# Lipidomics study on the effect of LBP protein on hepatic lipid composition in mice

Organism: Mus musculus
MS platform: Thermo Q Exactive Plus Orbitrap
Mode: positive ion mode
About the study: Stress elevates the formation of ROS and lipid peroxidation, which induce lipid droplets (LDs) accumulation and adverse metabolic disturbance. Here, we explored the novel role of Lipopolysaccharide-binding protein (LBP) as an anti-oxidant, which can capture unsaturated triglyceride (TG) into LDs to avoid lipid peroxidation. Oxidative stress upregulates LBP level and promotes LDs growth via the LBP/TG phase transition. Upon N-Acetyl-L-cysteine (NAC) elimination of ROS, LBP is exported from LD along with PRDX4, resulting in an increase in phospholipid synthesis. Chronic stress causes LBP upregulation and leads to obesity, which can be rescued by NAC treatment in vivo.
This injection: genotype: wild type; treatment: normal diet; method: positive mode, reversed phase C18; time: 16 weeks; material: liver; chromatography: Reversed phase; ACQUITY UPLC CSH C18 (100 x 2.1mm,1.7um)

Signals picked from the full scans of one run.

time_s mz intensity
60 257.148 4.5e6
60 219.027 4.2e6
60 282.050 3.7e6
60 221.019 1.9e6
60 576.239 1.4e6
61 296.067 1.4e8
61 221.187 2.3e6
61 259.153 1.7e6
61 273.122 1.7e6
61 212.958 1.5e6
61 237.171 1.5e6
61 464.285 1.5e6
61 261.111 1.4e6
61 245.137 1.3e6
61 592.213 1.2e6
61 321.059 1.1e6
63 275.127 1.7e6
63 364.054 1.3e6
63 251.186 1.2e6
63 273.168 1.1e6
63 236.993 1.2e6
63 289.142 1.2e6
66 425.138 8.1e6
66 404.208 1.5e6
67 387.182 4.2e6
67 266.153 1.6e6
69 393.287 3.0e6
69 376.261 2.4e6
70 432.240 2.6e6
70 463.366 1.5e6
71 453.169 4.9e6
71 477.382 3.8e6
73 415.213 3.7e6
73 460.271 1.6e6
73 362.328 1.3e6
74 318.301 7.0e6
76 274.275 4.2e7
77 230.249 1.2e6
80 288.291 2.5e6
86 546.285 1.2e6
89 556.283 1.3e6
90 518.327 1.5e6
93 568.342 1.7e7
93 606.299 1.1e7
94 590.324 2.0e6
98 544.342 3.1e7
98 582.298 1.2e7
98 526.295 4.8e6
98 566.324 4.7e6
98 532.282 4.5e6
100 520.342 6.5e7
100 558.298 2.3e7
100 494.326 1.1e7
100 516.309 1.8e6
101 502.295 7.3e6
101 316.322 1.2e6
101 758.573 1.1e6
103 542.324 9.7e6
107 478.295 2.1e6
109 546.358 3.7e6
120 274.275 2.0e6
124 518.324 3.0e7
124 534.298 2.2e7
124 1013.659 2.6e6
124 586.312 1.2e6
125 496.342 1.8e8
128 522.358 3.1e7
129 560.314 3.2e6
130 454.295 1.1e7
130 544.340 5.5e6
137 480.311 5.0e6
137 583.327 2.4e6
137 601.338 2.3e6
145 510.358 1.3e6
152 280.265 1.7e6
175 546.355 5.0e6
175 562.329 1.4e6
176 524.373 3.8e7
177 758.573 1.4e6
177 760.588 1.2e6
179 256.265 1.1e6
186 482.326 8.4e6
186 504.308 1.1e6
188 282.280 8.2e6
298 312.327 1.3e6
368 338.343 1.3e7
368 675.680 1.1e6
402 419.317 2.1e6
402 391.286 1.6e6
443 804.558 1.2e6
454 780.558 3.1e6
458 854.573 1.9e6
459 804.558 5.1e6
465 808.516 3.2e6
465 512.506 2.6e6
470 754.541 1.1e6
473 859.536 3.2e6
473 903.500 1.7e6
473 438.505 1.2e6
474 830.573 1.0e7
474 876.563 9.2e6
474 599.506 6.2e6
474 881.518 4.7e6
477 762.510 2.3e6
478 780.557 1.1e7
478 802.539 1.3e6
480 902.579 4.3e6
480 907.534 2.4e6
480 625.522 2.4e6
480 885.552 1.3e6
481 730.541 4.8e6
484 784.516 3.3e6
484 852.563 3.1e6
484 575.506 2.6e6
484 857.519 1.7e6
484 835.536 1.3e6
487 792.557 1.2e6
488 876.804 2.9e6
488 874.789 2.0e6
489 756.557 3.6e7
489 778.539 4.1e6
489 878.579 1.9e6
489 601.522 1.5e6
492 806.573 2.5e7
492 828.555 3.2e6
492 788.525 1.5e6
494 780.557 1.0e7
494 802.539 1.2e6
496 738.510 2.4e6
502 878.579 1.4e6
502 601.522 1.1e6
505 782.572 3.4e7
505 804.555 4.2e6
506 768.557 1.5e6
509 714.511 1.3e6
510 764.526 1.8e6
513 738.511 1.3e6
516 756.557 9.7e6
516 778.539 1.1e6
519 744.557 5.0e6
521 806.572 4.4e8
521 896.542 5.3e6
521 201.640 5.1e6
521 1612.135 4.2e6
521 1634.118 2.7e6
521 201.646 2.5e6
521 201.897 1.2e6
523 828.554 4.9e7
523 844.527 6.8e6
523 829.056 5.1e6
523 201.891 2.5e6
523 740.526 2.3e6
523 1231.838 1.3e6
524 770.572 3.1e6
524 928.593 2.1e6
524 651.538 1.2e6
524 301.543 1.1e6
528 832.588 4.8e7
528 854.570 6.2e6
531 703.578 5.3e7
531 725.560 7.3e6
531 706.541 3.6e6
532 369.353 5.2e6
534 836.546 2.3e7
534 858.528 3.2e6
538 536.167 4.2e6
539 754.539 6.3e6
539 786.507 5.7e6
539 820.528 2.7e6
541 764.525 1.2e8
541 732.556 8.8e7
541 804.554 2.0e7
541 1528.040 2.3e6
541 931.529 1.1e6
542 782.572 9.6e8
542 904.594 8.7e7
542 627.537 5.4e7
542 887.567 2.7e7
542 1564.135 1.1e7
542 1546.088 6.0e6
542 1651.084 3.9e6
542 301.548 2.5e6
542 826.610 2.3e6
542 1669.134 2.2e6
542 932.624 2.0e6
543 909.549 6.5e6
544 301.541 1.5e6
547 808.588 8.4e7
547 790.541 2.3e7
547 830.570 1.3e7
547 466.537 8.1e6
547 846.544 2.4e6
548 898.557 1.2e6
551 577.521 3.2e6
551 540.537 3.2e6
551 766.563 3.0e6
551 834.529 2.5e6
552 812.547 2.1e7
552 796.528 6.3e6
552 880.594 6.1e6
